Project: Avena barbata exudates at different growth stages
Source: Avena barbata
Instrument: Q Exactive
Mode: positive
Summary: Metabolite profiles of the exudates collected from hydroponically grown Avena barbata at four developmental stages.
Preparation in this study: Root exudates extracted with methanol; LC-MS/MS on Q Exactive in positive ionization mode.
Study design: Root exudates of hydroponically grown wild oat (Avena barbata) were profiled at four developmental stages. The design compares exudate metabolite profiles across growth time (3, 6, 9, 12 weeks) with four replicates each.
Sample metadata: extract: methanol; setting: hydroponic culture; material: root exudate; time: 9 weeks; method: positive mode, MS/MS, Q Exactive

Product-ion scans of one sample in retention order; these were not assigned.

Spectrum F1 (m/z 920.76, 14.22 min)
peak_mz = 234.9179,332.8951,626.8271,136.9406,528.8499,430.8726,724.8042,627.8307,333.8980,235.9216,529.8503
I(rel) = 999,889,530,437,390,178,34,33,26,20,18

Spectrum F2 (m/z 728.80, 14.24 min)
peak_mz = 236.9161,234.9181,334.8936,136.9407,138.9388,532.8473,332.8951,530.8492,336.8918,238.9144,432.8716,630.8223,235.9217,531.8522
I(rel) = 999,822,751,730,467,401,382,374,236,158,146,129,121,120

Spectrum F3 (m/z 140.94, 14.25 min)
peak_mz = 116.9867,134.9968,98.9764,112.0878,85.0771,98.0723,137.0299,56.9659,130.1220,111.0821,71.9529
I(rel) = 999,910,716,608,223,214,61,57,49,48,47

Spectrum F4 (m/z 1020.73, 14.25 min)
peak_mz = 234.9179,332.8951,136.9406,628.8259,334.8935,236.9159,626.8268,530.8484,528.8500,430.8723,432.8713,138.9387,333.8988,726.8015
I(rel) = 999,845,480,401,380,337,293,285,285,167,113,85,72,70

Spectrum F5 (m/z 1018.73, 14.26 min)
peak_mz = 234.9179,332.8951,626.8271,528.8500,136.9407,430.8728,724.8052,822.7847,333.8988,627.8333,529.8524,235.9214,920.7611
I(rel) = 999,993,579,435,367,234,85,67,39,31,22,20,18

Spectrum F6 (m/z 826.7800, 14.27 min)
peak_mz = 234.9180,236.9162,334.8936,136.9407,332.8951,530.8489,138.9387,532.8468,336.8915,630.8258,628.8237,432.8707,528.8489,531.8535
I(rel) = 999,907,903,708,531,429,367,351,223,211,160,145,125,117

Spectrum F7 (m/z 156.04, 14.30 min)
peak_mz = 156.0427,110.0720,74.0975,149.9726,130.0636,131.9622,95.0611,137.0961,134.8677,66.9002,71.0710,57.0285
I(rel) = 999,379,105,75,67,64,17,13,12,11,10,9

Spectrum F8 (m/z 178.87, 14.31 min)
peak_mz = 88.0226,73.0295,161.0958
I(rel) = 999,103,95

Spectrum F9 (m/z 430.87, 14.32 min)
peak_mz = 136.9407,234.9180,332.8952,235.9211,137.9438
I(rel) = 999,867,223,20,11

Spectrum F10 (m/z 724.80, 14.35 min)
peak_mz = 234.9179,332.8951,136.9406,528.8502,430.8727,626.8269,529.8551,333.8979,235.9213
I(rel) = 999,720,605,450,138,102,27,24,18

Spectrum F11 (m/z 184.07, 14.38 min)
peak_mz = 184.0740,86.0973,125.0005,60.0818,119.0195
I(rel) = 999,183,101,54,6

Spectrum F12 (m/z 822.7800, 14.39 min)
peak_mz = 234.9179,332.8950,528.8499,136.9406,626.8276,430.8723,333.8990,529.8557,235.9215,627.8303
I(rel) = 999,829,499,489,230,151,28,25,20,12

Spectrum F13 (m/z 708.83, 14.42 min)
peak_mz = 234.9180,136.9407,512.8762,316.9211,332.8951,218.9438,414.8982,610.8547,528.8478,430.8727,176.8759,513.8781,317.9266,235.9217
I(rel) = 999,871,578,552,533,298,257,173,59,59,55,17,16,12

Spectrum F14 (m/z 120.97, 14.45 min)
peak_mz = 102.0922,74.0610,68.0588
I(rel) = 999,233,148

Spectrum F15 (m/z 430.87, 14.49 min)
peak_mz = 136.9406,234.9179,332.8952,235.9209,137.9440
I(rel) = 999,822,204,24,10

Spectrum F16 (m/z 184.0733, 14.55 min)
peak_mz = 184.0739,86.0973,125.0004,60.0819,87.1006
I(rel) = 999,223,107,49,9

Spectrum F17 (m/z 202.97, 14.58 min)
peak_mz = 120.9671,157.0499,72.9628,120.0833,95.0651,74.9369
I(rel) = 999,270,67,59,58,54

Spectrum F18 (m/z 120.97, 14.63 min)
peak_mz = 102.0921,74.0610,62.0647
I(rel) = 999,135,61

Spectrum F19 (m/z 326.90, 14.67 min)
peak_mz = 98.9851,174.9929,251.0012,326.9011,244.0121,184.9383,162.9002,160.9021,201.0176,116.9956,212.8865
I(rel) = 999,756,281,186,78,44,39,18,13,13,11

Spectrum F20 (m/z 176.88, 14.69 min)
peak_mz = 176.8760,149.0240,118.0869,88.0225,94.9302,159.0814,145.0171,75.9681,78.0572
I(rel) = 999,455,338,92,12,10,8,8,7

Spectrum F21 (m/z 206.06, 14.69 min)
peak_mz = 146.9824,142.0355,149.0239,116.0537,86.0975,150.0274,160.0456,57.0709,64.9783,143.0369,124.0248
I(rel) = 999,354,311,150,125,49,46,38,23,14,13

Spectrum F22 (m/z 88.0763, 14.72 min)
peak_mz = 88.0767,72.0818,70.0662,72.0454,71.0695
I(rel) = 999,228,223,74,5

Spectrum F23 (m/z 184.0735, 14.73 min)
peak_mz = 184.0741,86.0974,125.0005,60.0819,87.1007,98.9854,71.0739,104.1075
I(rel) = 999,220,109,48,6,6,5,5

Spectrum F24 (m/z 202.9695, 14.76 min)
peak_mz = 120.9670,157.0501,161.9682,128.9539,138.0556,126.0547,65.8817,52.0762
I(rel) = 999,242,70,67,67,56,55,49

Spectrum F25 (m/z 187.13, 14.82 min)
peak_mz = 104.9931,187.1269,88.0225,83.0864,142.0503,163.0186,170.0454,105.9964,181.0291,105.0488,84.0452
I(rel) = 999,567,440,61,45,29,26,20,20,18,11

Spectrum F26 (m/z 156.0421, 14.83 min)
peak_mz = 110.0720,156.0426,95.0611,149.9724,131.9620,111.0751,74.0973,130.0632,83.0612
I(rel) = 999,432,70,68,42,39,37,32,18

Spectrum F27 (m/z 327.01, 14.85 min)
peak_mz = 98.9850,174.9928,251.0007,327.0087,116.9953,244.0118,184.9389
I(rel) = 999,659,297,48,15,14,13

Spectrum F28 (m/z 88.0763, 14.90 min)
peak_mz = 88.0766,70.0661,72.0818,72.0454
I(rel) = 999,227,211,66

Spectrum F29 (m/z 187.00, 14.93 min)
peak_mz = 104.9930,88.0224,83.0865,163.0189,181.0295,142.0690,105.9965
I(rel) = 999,374,51,47,34,18,16

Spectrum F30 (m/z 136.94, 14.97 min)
peak_mz = 81.0708,91.0554
I(rel) = 999,611
